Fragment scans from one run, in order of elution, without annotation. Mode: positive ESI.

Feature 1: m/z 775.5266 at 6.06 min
- 157.0838   3
- 196.7844   3
- 211.1437   3
- 217.0448   3
- 256.2169   3
- 272.1560   3
- 311.1295   5
- 314.2206   3
- 377.2838   3
- 398.1511   3
- 419.2218   4
- 437.1946   5
- 438.2007   3
- 466.3396   3
- 476.2686   3
- 521.7616   3
- 584.3383   4
- 775.5283   100

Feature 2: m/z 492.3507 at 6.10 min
- 96.0449   25
- 101.0677   11
- 109.1013   14
- 126.0537   34
- 144.0654   82
- 171.0718   11
- 176.9943   10
- 184.0730   11
- 195.0034   100
- 243.2285   13
- 256.2580   12
- 299.2576   45
- 300.2510   10
- 322.2725   28
- 326.1761   12
- 334.2750   24
- 335.2791   13
- 382.2954   25

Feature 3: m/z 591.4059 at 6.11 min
- 84.0789   8
- 115.0846   9
- 129.1021   12
- 147.0501   7
- 167.1017   7
- 169.1585   9
- 183.1112   7
- 191.0878   8
- 198.1532   14
- 277.0939   7
- 338.1547   8
- 357.1285   8
- 379.1511   7
- 402.2391   8
- 432.1113   9
- 437.1903   9
- 573.3856   7
- 591.4057   100

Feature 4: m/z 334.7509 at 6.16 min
- 86.0604   33
- 87.0617   3
- 95.0850   7
- 104.0713   4
- 149.0575   4
- 153.1014   32
- 154.0862   100
- 155.0889   8
- 171.1118   17
- 172.0964   30
- 173.1029   5
- 189.1244   4
- 238.1518   3
- 239.1375   9
- 256.1620   6
- 257.1499   9
- 274.1735   3
- 324.1974   4

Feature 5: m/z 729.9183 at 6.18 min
- 101.0708   46
- 159.0912   58
- 170.1542   62
- 198.1502   100
- 203.1394   75
- 213.1604   51
- 214.1597   63
- 243.1333   44
- 298.2117   39
- 342.1995   56
- 343.1971   99
- 424.2582   41
- 442.2612   64
- 555.3483   39
- 644.3940   70
- 685.8895   45
- 721.9088   38
- 729.9089   44

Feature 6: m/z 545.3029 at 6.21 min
- 86.0976   62
- 115.0867   42
- 130.0653   41
- 133.0601   47
- 159.0933   100
- 201.1351   73
- 211.0838   67
- 256.2218   99
- 280.2096   43
- 287.1458   54
- 288.1340   60
- 306.1307   43
- 317.1308   55
- 356.1488   54
- 370.8484   46
- 432.2022   50
- 439.6991   49
- 483.3006   51

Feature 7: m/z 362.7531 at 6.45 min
- 86.0600   34
- 94.0492   16
- 109.1081   14
- 142.0647   87
- 153.1023   21
- 154.0855   50
- 157.0813   100
- 159.0656   14
- 160.0757   18
- 171.1092   26
- 200.1110   25
- 227.0672   43
- 227.1152   17
- 233.1005   20
- 309.1935   17
- 313.1523   47
- 314.1575   28
- 317.1200   14

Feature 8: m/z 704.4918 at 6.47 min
- 130.0588   2
- 131.0751   2
- 133.0623   2
- 195.0732   2
- 286.0827   2
- 315.1936   2
- 359.6834   3
- 405.6945   2
- 437.1859   3
- 516.3794   3
- 529.2892   2
- 566.9316   3
- 600.2778   2
- 601.4312   4
- 622.0266   3
- 644.0175   6
- 702.8786   2
- 704.4902   100

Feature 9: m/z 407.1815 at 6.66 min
- 77.0073   10
- 117.0246   9
- 127.1138   10
- 132.0772   11
- 133.0624   9
- 175.0937   11
- 177.0957   11
- 222.2443   10
- 229.1091   10
- 288.1779   9
- 289.0863   9
- 289.1133   9
- 290.1620   9
- 321.1576   13
- 327.1699   9
- 349.2985   9
- 402.0716   10
- 407.1816   100

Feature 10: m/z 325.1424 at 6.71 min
- 120.0827   22
- 165.0712   35
- 166.0782   18
- 167.0840   68
- 168.0872   19
- 177.0699   53
- 178.0777   44
- 179.0850   55
- 194.0714   23
- 195.0809   100
- 196.0840   34
- 205.0632   45
- 207.1108   18
- 223.0764   53
- 224.0738   18
- 233.0558   22
- 234.0596   17
- 251.1120   17

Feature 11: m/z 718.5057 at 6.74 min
- 126.0649   3
- 180.0174   3
- 191.1180   3
- 234.1308   3
- 297.1617   4
- 356.9068   3
- 368.7345   4
- 371.1602   3
- 376.1457   3
- 395.1425   3
- 405.1704   7
- 448.2498   3
- 471.7898   3
- 531.6655   3
- 567.3105   3
- 633.4609   3
- 676.0631   3
- 718.5067   100

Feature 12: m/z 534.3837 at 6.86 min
- 86.0957   7
- 106.0733   5
- 129.0710   5
- 130.0627   8
- 159.0934   11
- 170.0583   7
- 219.1320   6
- 249.1167   8
- 256.2310   9
- 313.1244   5
- 325.2153   5
- 363.1124   5
- 374.1844   5
- 377.1771   6
- 390.1807   8
- 476.2583   6
- 516.3708   6
- 534.3875   100

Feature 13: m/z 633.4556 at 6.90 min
- 89.0612   3
- 129.1003   3
- 130.0596   2
- 133.0856   3
- 175.0853   2
- 226.1370   2
- 293.2171   3
- 315.1949   3
- 325.2024   4
- 336.2521   5
- 340.1971   2
- 365.1375   5
- 372.1723   3
- 445.3486   4
- 614.4534   2
- 622.8645   2
- 629.8187   2
- 633.4543   100

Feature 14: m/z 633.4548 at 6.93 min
- 118.0633   3
- 127.0532   3
- 133.0863   7
- 147.0813   3
- 155.1763   5
- 164.9298   4
- 207.1308   3
- 239.1515   3
- 256.2233   4
- 296.1424   4
- 347.2617   3
- 365.1330   11
- 407.8554   3
- 415.2530   3
- 426.6535   4
- 445.3340   5
- 530.3920   4
- 633.4549   100

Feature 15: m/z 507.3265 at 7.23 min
- 171.0621   7
- 180.0521   4
- 211.1500   11
- 229.9824   4
- 243.1135   4
- 271.2125   5
- 275.1681   4
- 289.1098   4
- 317.2015   5
- 350.2678   4
- 359.2216   5
- 372.2391   5
- 381.1867   7
- 401.2986   5
- 415.2591   4
- 457.3052   5
- 474.8082   5
- 507.3278   100

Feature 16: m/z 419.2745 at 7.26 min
- 106.0610   9
- 130.0688   10
- 132.0851   11
- 149.0186   9
- 152.0697   8
- 166.0550   8
- 170.0904   10
- 171.0598   8
- 179.0506   10
- 183.0276   8
- 227.0168   8
- 231.1535   9
- 285.1288   11
- 293.1367   8
- 305.1436   8
- 310.3602   9
- 375.2557   8
- 419.2748   100

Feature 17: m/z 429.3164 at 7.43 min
- 123.0810   13
- 133.1014   5
- 151.1446   5
- 156.0592   8
- 166.0576   6
- 169.0517   9
- 183.0518   6
- 183.1487   5
- 194.1223   7
- 197.2365   5
- 199.0356   6
- 218.1328   5
- 304.1619   6
- 324.3206   8
- 327.2413   8
- 363.2664   6
- 427.3069   5
- 429.3165   100

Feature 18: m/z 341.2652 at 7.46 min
- 105.0381   11
- 108.0932   12
- 111.0938   9
- 111.1169   9
- 134.9839   11
- 142.0058   12
- 145.1042   13
- 163.0804   15
- 189.0928   11
- 199.1198   11
- 254.2007   10
- 258.1776   10
- 281.2333   9
- 293.1868   10
- 299.1045   10
- 309.1849   10
- 339.1754   18
- 341.2646   100

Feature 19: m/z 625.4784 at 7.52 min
- 321.2388   4
- 327.2288   13
- 393.9689   9
- 413.9765   4
- 415.9720   4
- 455.9842   4
- 475.9953   5
- 477.9884   7
- 540.0065   14
- 541.0080   5
- 558.0147   5
- 559.0195   4
- 622.0282   100
- 623.0306   55

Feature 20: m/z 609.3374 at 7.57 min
- 93.0667   2
- 110.0696   2
- 117.0934   3
- 177.0561   2
- 216.0533   2
- 264.2525   2
- 282.2763   2
- 302.1338   2
- 307.2433   2
- 321.2428   6
- 326.1982   3
- 327.2277   18
- 328.2314   7
- 329.2327   3
- 339.2439   3
- 365.1403   3
- 593.4407   2
- 609.3378   100

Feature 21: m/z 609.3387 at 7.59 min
- 132.1079   4
- 155.0526   3
- 176.9979   4
- 207.1102   3
- 239.1177   3
- 265.1580   3
- 283.2690   3
- 287.2338   3
- 291.2261   6
- 321.2378   8
- 322.2735   4
- 327.2281   16
- 328.2317   8
- 339.2556   4
- 343.1440   3
- 364.2818   3
- 607.3153   4
- 609.3375   100

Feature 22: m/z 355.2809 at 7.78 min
- 91.0546   16
- 100.0762   8
- 101.0749   8
- 113.0761   8
- 117.0693   9
- 147.1199   10
- 161.1380   8
- 245.2143   8
- 247.0261   8
- 267.2172   8
- 282.1010   9
- 285.1891   10
- 289.1131   9
- 304.2033   10
- 313.2108   35
- 313.7310   8
- 349.4063   8
- 355.2817   100

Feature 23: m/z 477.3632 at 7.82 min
- 95.0891   14
- 98.0602   10
- 103.0489   14
- 136.0760   16
- 171.0616   10
- 181.0911   18
- 210.1110   11
- 211.1440   24
- 217.0829   12
- 226.0804   10
- 244.1759   10
- 287.2304   10
- 312.1066   10
- 343.2161   10
- 375.2957   18
- 389.2418   11
- 407.2055   11
- 477.3626   100

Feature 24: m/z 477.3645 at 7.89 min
- 128.1197   4
- 136.0922   4
- 188.0335   3
- 190.0941   4
- 223.0690   7
- 225.0677   12
- 226.0656   8
- 227.0648   8
- 290.2160   3
- 299.0604   7
- 375.2979   4
- 381.3541   5
- 389.3143   8
- 403.3309   5
- 457.6834   3
- 473.0555   4
- 475.3298   4
- 477.3631   100

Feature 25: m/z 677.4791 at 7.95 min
- 133.0898   6
- 160.0700   4
- 178.1111   6
- 181.9481   4
- 305.2438   4
- 321.2323   4
- 323.2698   4
- 327.2271   5
- 343.2303   4
- 350.2724   5
- 351.2488   19
- 364.2594   4
- 374.1898   4
- 377.3061   5
- 378.2983   3
- 513.3101   4
- 588.0102   4
- 677.4791   100

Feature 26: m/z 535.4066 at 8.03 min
- 82.9436   3
- 102.0565   3
- 141.0739   3
- 173.0873   3
- 199.1280   3
- 244.1417   3
- 245.0774   3
- 337.2407   3
- 351.2463   7
- 352.1498   3
- 361.2502   5
- 377.1854   4
- 379.2531   5
- 433.3438   14
- 435.3506   3
- 479.3539   3
- 486.3511   3
- 535.4089   100

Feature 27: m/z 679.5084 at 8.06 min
- 305.2425   16
- 349.2706   7
- 350.2716   3
- 351.2493   100
- 352.2528   27
- 353.2559   5
- 677.4771   8

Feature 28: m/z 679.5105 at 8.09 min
- 305.2430   11
- 349.2673   5
- 351.2498   100
- 352.2532   21
- 353.2605   10

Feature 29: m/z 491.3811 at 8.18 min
- 86.0974   1
- 128.1065   1
- 251.0466   6
- 252.0458   1
- 304.2247   1
- 307.1086   9
- 308.1106   3
- 363.1710   13
- 364.1727   3
- 367.3294   1
- 381.3456   1
- 389.3106   3
- 403.3269   6
- 404.3298   2
- 405.3293   1
- 419.2326   2
- 475.3000   1
- 491.3813   100

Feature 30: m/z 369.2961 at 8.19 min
- 46.9353   7
- 106.0857   13
- 130.9270   7
- 146.0273   7
- 147.1078   6
- 163.9128   6
- 183.1861   8
- 188.0253   7
- 223.1786   6
- 235.1171   7
- 263.1935   6
- 278.1734   6
- 311.2908   8
- 324.3262   17
- 327.2290   18
- 349.3131   6
- 352.2019   7
- 369.2968   100

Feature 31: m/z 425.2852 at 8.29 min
- 97.1019   5
- 107.0848   4
- 125.0980   4
- 133.0691   4
- 133.1012   5
- 147.0475   4
- 167.0373   5
- 171.1132   4
- 173.1395   5
- 184.8876   4
- 245.2266   4
- 259.0947   4
- 291.0427   6
- 301.1451   4
- 343.2983   4
- 365.1094   5
- 423.2686   4
- 425.2856   100

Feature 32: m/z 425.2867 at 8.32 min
- 91.0527   8
- 109.1004   8
- 123.1206   8
- 131.0886   8
- 133.9879   8
- 135.0738   11
- 135.1154   8
- 156.0739   8
- 161.0018   8
- 167.0836   9
- 205.1274   8
- 219.2113   8
- 239.0561   10
- 335.1565   8
- 358.0190   8
- 358.8206   8
- 366.9654   10
- 425.2860   100

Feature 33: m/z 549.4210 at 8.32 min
- 104.0622   5
- 119.0856   17
- 133.0668   4
- 140.0781   4
- 144.0380   4
- 157.0414   4
- 165.0268   4
- 337.2424   9
- 379.2543   9
- 403.8229   4
- 411.1739   4
- 418.1073   4
- 419.1741   5
- 431.9125   5
- 447.3526   7
- 448.3596   7
- 494.0025   6
- 549.4208   100

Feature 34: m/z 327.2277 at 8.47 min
- 81.0750   9
- 91.0573   8
- 95.0851   7
- 97.1009   7
- 107.0841   6
- 114.0397   8
- 121.0975   16
- 153.1474   7
- 164.9756   7
- 184.1181   7
- 193.1069   6
- 197.1474   7
- 225.1277   7
- 243.8930   7
- 285.2727   7
- 325.1448   7
- 325.2132   11
- 327.2281   100

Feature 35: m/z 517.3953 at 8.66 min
- 81.0698   13
- 127.0757   13
- 136.0651   15
- 150.0177   13
- 167.0144   13
- 216.0914   13
- 218.0770   13
- 243.1366   16
- 307.1367   13
- 325.1813   14
- 343.0558   13
- 349.2280   16
- 415.3258   16
- 429.3387   19
- 475.2721   13
- 479.3934   13
- 515.3854   25
- 517.3924   100

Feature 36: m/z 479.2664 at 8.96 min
- 109.0666   5
- 109.0957   5
- 120.0848   5
- 136.0783   4
- 147.0837   4
- 157.1037   5
- 212.1471   5
- 214.2164   4
- 256.2497   5
- 271.0848   5
- 293.2002   5
- 335.1530   5
- 338.0960   5
- 364.1797   5
- 398.3256   4
- 477.3366   6
- 477.3800   4
- 479.2648   100

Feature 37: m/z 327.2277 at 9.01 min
- 83.0903   14
- 109.0708   13
- 109.0978   9
- 133.1082   11
- 137.0982   10
- 160.9918   10
- 162.1439   9
- 163.1528   11
- 179.1065   10
- 181.1580   9
- 182.1332   11
- 187.1026   9
- 198.1028   9
- 199.0271   9
- 260.0974   9
- 283.2389   11
- 285.2788   16
- 327.2285   100

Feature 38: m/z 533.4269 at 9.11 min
- 86.0957   10
- 137.0283   12
- 148.9458   14
- 149.1327   11
- 168.9765   14
- 172.8624   11
- 177.0110   10
- 200.0997   12
- 215.9772   10
- 241.0364   12
- 243.1705   12
- 281.2985   11
- 343.2175   10
- 409.3743   15
- 425.0496   11
- 431.3568   11
- 531.3862   10
- 533.4243   100

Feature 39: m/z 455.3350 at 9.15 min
- 105.0704   27
- 124.0398   32
- 152.0304   29
- 159.0706   29
- 161.1052   30
- 170.1214   30
- 187.1324   35
- 227.1006   27
- 256.2365   100
- 257.2424   28
- 283.7039   34
- 285.1866   28
- 295.1707   36
- 363.2773   50
- 395.9764   30
- 402.9766   28
- 408.2007   30
- 413.3452   32

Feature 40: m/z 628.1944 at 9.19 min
- 221.0840   13
- 223.0622   74
- 224.0639   18
- 225.0446   27
- 226.0427   14
- 266.9994   15
- 281.0504   46
- 285.0062   40
- 299.0601   43
- 327.2317   27
- 342.0169   16
- 355.0697   100
- 356.0670   52
- 357.0654   32
- 359.0324   27
- 360.0327   13
- 371.1037   23
- 372.0983   15

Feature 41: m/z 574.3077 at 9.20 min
- 115.0972   16
- 116.0162   91
- 147.1180   21
- 259.1652   23
- 299.0449   29
- 347.1765   29
- 361.1430   19
- 368.1453   16
- 389.1310   38
- 397.1573   17
- 417.2045   18
- 445.1930   44
- 487.2052   49
- 543.2607   100
- 544.2782   16
- 571.4133   35
- 572.0344   34
- 572.4229   41

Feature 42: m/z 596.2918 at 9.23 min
- 89.0399   29
- 111.1144   32
- 113.0781   30
- 130.0753   40
- 153.9971   25
- 163.1169   31
- 227.1990   27
- 283.2684   28
- 299.0623   26
- 312.2920   25
- 340.3544   36
- 345.2798   35
- 429.1597   32
- 556.3878   27
- 558.0095   36
- 579.5482   32
- 593.3326   32
- 596.2938   100

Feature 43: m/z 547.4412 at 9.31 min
- 86.0945   5
- 114.0927   4
- 119.0847   3
- 151.1466   3
- 177.0663   3
- 187.1494   3
- 229.1496   4
- 267.0997   3
- 278.0304   3
- 288.1772   3
- 364.1752   4
- 406.0823   3
- 431.3544   3
- 445.3757   8
- 446.3735   4
- 545.3958   4
- 545.6146   3
- 547.4391   100

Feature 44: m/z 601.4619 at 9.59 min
- 89.0569   2
- 118.9958   2
- 120.1021   2
- 133.8657   2
- 150.1026   2
- 177.9270   2
- 181.9586   2
- 188.0633   2
- 207.0991   3
- 332.2513   2
- 368.2455   2
- 383.2798   2
- 491.8145   2
- 557.3780   2
- 558.0122   3
- 590.3350   2
- 599.3472   2
- 601.4628   100

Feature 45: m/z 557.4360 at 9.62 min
- 93.0685   1
- 141.1233   1
- 149.1300   2
- 150.0052   1
- 172.0374   1
- 176.1576   1
- 216.0762   1
- 229.0997   1
- 245.2264   1
- 332.1280   1
- 372.7641   1
- 390.3360   1
- 410.2912   1
- 418.8143   1
- 448.2868   1
- 538.2181   1
- 554.8748   1
- 557.4359   100

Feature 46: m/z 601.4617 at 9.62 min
- 80.9479   2
- 97.0998   3
- 116.0695   2
- 163.8999   2
- 184.1315   2
- 190.8976   2
- 285.9545   2
- 325.2094   3
- 327.2319   3
- 362.9739   2
- 392.1721   2
- 430.1829   2
- 455.9792   3
- 469.2193   2
- 485.4521   3
- 558.0131   4
- 597.4119   3
- 601.4606   100

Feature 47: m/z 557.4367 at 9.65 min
- 119.0674   1
- 121.0668   1
- 160.1049   1
- 190.1241   1
- 195.1118   1
- 226.1367   1
- 233.1914   1
- 241.0977   2
- 257.0985   1
- 290.8253   1
- 341.2974   1
- 349.1937   2
- 363.1594   2
- 414.3434   2
- 485.3118   2
- 490.1802   1
- 514.7062   1
- 557.4358   100

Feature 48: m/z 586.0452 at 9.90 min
- 145.9191   13
- 157.1210   12
- 166.0060   11
- 233.1278   12
- 256.9744   11
- 329.9563   15
- 350.7817   11
- 365.1639   11
- 371.9663   12
- 372.1810   11
- 393.9744   11
- 427.1608   12
- 433.9967   16
- 441.2945   12
- 475.9916   29
- 558.0169   100
- 559.0173   19
- 586.0453   24

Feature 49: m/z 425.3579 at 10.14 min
- 90.8631   9
- 97.1018   10
- 101.0728   8
- 133.0989   9
- 134.0569   8
- 154.0639   9
- 162.9800   8
- 169.0124   8
- 181.0562   8
- 181.9559   9
- 190.1243   8
- 204.1434   8
- 239.2004   8
- 259.2578   9
- 277.1232   9
- 287.1526   10
- 319.2631   8
- 425.3561   100

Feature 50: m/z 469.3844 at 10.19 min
- 81.0714   7
- 95.0898   8
- 133.0851   6
- 139.1538   5
- 147.0233   6
- 153.0786   7
- 185.0579   6
- 267.1779   6
- 274.9799   6
- 278.9199   5
- 320.0290   5
- 384.0469   6
- 403.2318   5
- 405.3260   6
- 423.4525   6
- 466.5371   8
- 467.2925   10
- 469.3839   100

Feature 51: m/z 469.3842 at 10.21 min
- 128.0341   4
- 162.9141   4
- 198.0857   5
- 202.0076   4
- 207.0591   5
- 207.1249   4
- 287.2031   4
- 293.0434   5
- 322.2552   5
- 327.2126   4
- 331.1870   4
- 334.2180   4
- 346.9688   5
- 383.2526   4
- 421.4098   4
- 425.2296   4
- 446.2272   4
- 469.3846   100

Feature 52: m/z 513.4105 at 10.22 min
- 124.0862   7
- 158.9652   7
- 163.1145   6
- 181.9506   6
- 256.2644   9
- 270.1134   7
- 283.2569   6
- 289.7926   6
- 313.1676   7
- 318.8033   7
- 325.0768   8
- 345.1988   9
- 425.0738   7
- 469.3270   7
- 473.1805   6
- 511.2780   7
- 511.3552   9
- 513.4113   100

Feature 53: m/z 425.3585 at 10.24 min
- 99.0942   7
- 123.1249   9
- 155.0053   7
- 163.0841   7
- 164.0730   8
- 174.9830   8
- 175.1250   7
- 185.0065   8
- 202.0358   8
- 213.9835   7
- 218.0707   8
- 219.1434   8
- 289.1635   8
- 312.2291   8
- 361.3131   8
- 367.2202   9
- 382.1288   7
- 425.3562   100

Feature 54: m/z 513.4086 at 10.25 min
- 142.9355   8
- 161.0269   8
- 189.0104   9
- 197.1217   9
- 211.1434   8
- 256.2622   10
- 259.2194   8
- 291.1239   8
- 316.8224   12
- 344.2220   11
- 345.1901   8
- 348.1435   8
- 368.3028   9
- 381.7908   8
- 401.2861   8
- 449.1881   8
- 470.3262   9
- 513.4092   100

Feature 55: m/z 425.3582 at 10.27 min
- 50.0521   10
- 91.0261   12
- 158.1542   11
- 184.8875   11
- 191.0655   10
- 193.1566   13
- 195.0730   10
- 207.0247   10
- 241.9443   10
- 313.1570   12
- 337.1752   11
- 354.1852   9
- 364.1869   11
- 377.2694   16
- 381.3471   10
- 423.2234   13
- 423.3196   13
- 425.3586   100

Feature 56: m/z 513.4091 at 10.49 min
- 120.0826   6
- 174.0562   7
- 175.1436   8
- 256.2645   6
- 259.1649   6
- 283.2583   6
- 286.2104   7
- 300.1640   6
- 310.1010   7
- 315.1267   9
- 343.8328   7
- 349.2425   8
- 355.0502   6
- 363.7928   6
- 381.8004   8
- 399.0439   6
- 470.2969   8
- 513.4108   100

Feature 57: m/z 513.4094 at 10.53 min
- 95.0852   6
- 112.0448   5
- 114.1375   6
- 174.1060   4
- 179.0027   5
- 181.9588   10
- 196.1324   5
- 233.0674   5
- 237.1239   5
- 256.2631   5
- 259.1172   5
- 262.2592   5
- 283.2635   6
- 363.9900   5
- 458.3769   5
- 469.3856   6
- 511.4301   5
- 513.4090   100

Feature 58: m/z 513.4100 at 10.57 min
- 88.0786   9
- 118.9981   7
- 159.0304   8
- 181.9453   12
- 199.1029   7
- 241.0718   9
- 256.2612   9
- 283.2615   12
- 287.1751   7
- 289.1097   7
- 318.7857   8
- 321.2357   7
- 363.7965   16
- 469.3734   9
- 470.3653   8
- 471.3665   7
- 471.7954   8
- 513.4101   100

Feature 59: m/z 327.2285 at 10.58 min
- 116.9664   5
- 123.0390   5
- 142.8311   6
- 144.1597   5
- 168.0665   5
- 188.1507   5
- 192.8706   5
- 209.0461   5
- 210.8808   7
- 214.1058   6
- 215.8872   16
- 222.8668   8
- 232.8519   6
- 233.8986   7
- 256.2698   9
- 282.8206   6
- 325.2142   12
- 327.2277   100

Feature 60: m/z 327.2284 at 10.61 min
- 95.0852   9
- 98.9617   6
- 124.0852   6
- 177.8529   7
- 211.8865   7
- 215.1045   6
- 215.8861   7
- 219.1229   7
- 220.8637   10
- 233.8954   11
- 236.9065   7
- 238.8757   9
- 251.9110   7
- 256.2637   10
- 297.0415   6
- 325.1700   7
- 325.2113   27
- 327.2273   100

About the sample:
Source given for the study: environmental samples
Acquired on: maXis
Preparation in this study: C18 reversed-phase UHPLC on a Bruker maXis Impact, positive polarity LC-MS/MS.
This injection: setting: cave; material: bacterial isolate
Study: Cave Bacteria Metabolic Profiling
Tags: Cave Bacteria
